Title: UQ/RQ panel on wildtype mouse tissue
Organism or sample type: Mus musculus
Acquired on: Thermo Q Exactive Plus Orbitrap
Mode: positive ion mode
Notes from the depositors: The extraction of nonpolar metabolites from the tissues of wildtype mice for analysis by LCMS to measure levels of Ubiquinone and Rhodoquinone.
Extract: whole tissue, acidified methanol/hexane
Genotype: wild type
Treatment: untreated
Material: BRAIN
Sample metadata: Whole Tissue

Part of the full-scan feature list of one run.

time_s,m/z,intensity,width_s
173,734.783,3.2e4,11
173,842.562,3.1e4,2
173,867.532,2.4e4,1
173,767.554,5.5e4,16
173,889.569,3.5e4,6
173,818.533,4.3e4,2
173,851.547,2.8e4,5
173,740.527,3.6e4,5
173,685.391,3.0e4,1
173,819.553,2.5e4,1
174,845.534,5.4e4,70
174,749.536,3.7e4,2
174,716.554,2.5e4,2
174,912.546,2.4e4,1
174,604.533,4.3e4,4
174,818.540,5.4e4,4
174,872.550,2.8e4,3
174,775.556,7.1e4,3
174,855.566,2.6e4,5
174,740.532,3.6e4,3
174,894.545,2.9e4,1
174,600.506,2.5e4,3
175,748.555,5.8e4,1
175,902.561,3.7e4,2
175,738.576,2.8e4,32
175,860.492,6.7e4,3
175,882.601,2.7e4,3
175,863.536,2.6e4,1
176,797.588,5.6e4,5
176,685.396,2.8e4,2
176,721.561,2.6e4,13
176,760.810,7.1e4,4
176,818.530,4.9e4,3
176,902.592,3.7e4,1
176,907.511,2.5e4,4
176,820.583,5.5e4,3
177,748.532,6.6e4,1
177,820.590,5.1e4,2
177,764.526,3.6e4,11
177,734.352,3.0e4,1
177,892.516,2.7e4,4
177,802.570,5.3e4,2
177,761.215,2.6e4,3
177,919.540,2.5e4,40
177,902.564,3.7e4,2
177,842.560,3.2e4,5
177,912.552,2.9e4,5
177,860.516,6.1e4,2
177,726.544,4.0e4,33
178,641.366,7.0e4,1
178,685.388,6.5e4,1
178,802.563,4.9e4,1
178,911.551,2.9e4,57
179,802.575,4.2e4,1
179,734.353,2.7e4,1
179,775.556,7.8e4,13
179,852.507,2.5e4,18
179,820.581,5.9e4,2
179,862.538,3.8e4,3
179,760.215,3.6e4,1
179,748.542,5.7e4,14
180,857.598,6.4e4,3
180,709.510,2.7e4,5
180,907.518,2.8e4,4
181,801.558,3.6e4,11
181,868.531,2.9e4,54
181,849.554,2.5e4,12
181,749.542,3.3e4,40
182,906.606,2.7e4,6
183,740.524,2.9e4,16
184,765.533,3.5e4,10
184,848.556,4.2e4,12
184,912.544,2.9e4,14
185,860.519,6.4e4,6
185,842.562,3.5e4,9
185,831.560,2.8e4,12
185,846.536,2.7e4,12
186,773.556,3.2e4,23
187,760.810,6.9e4,8
187,817.554,4.5e4,19
188,806.070,2.5e4,5
189,822.547,4.6e4,32
191,860.494,7.6e4,20
191,902.589,4.0e4,6
191,818.527,3.8e4,2
191,764.527,3.6e4,6
191,851.546,2.8e4,16
191,821.584,2.8e4,17
193,846.540,2.5e4,5
193,817.708,2.5e4,52
193,889.567,3.7e4,51
193,709.511,3.4e4,48
193,875.498,3.4e4,36
194,862.536,3.4e4,12
197,842.561,4.1e4,10
197,749.533,3.0e4,4
197,909.542,3.8e4,20
197,906.500,3.4e4,16
197,851.556,2.9e4,7
197,892.515,2.9e4,7
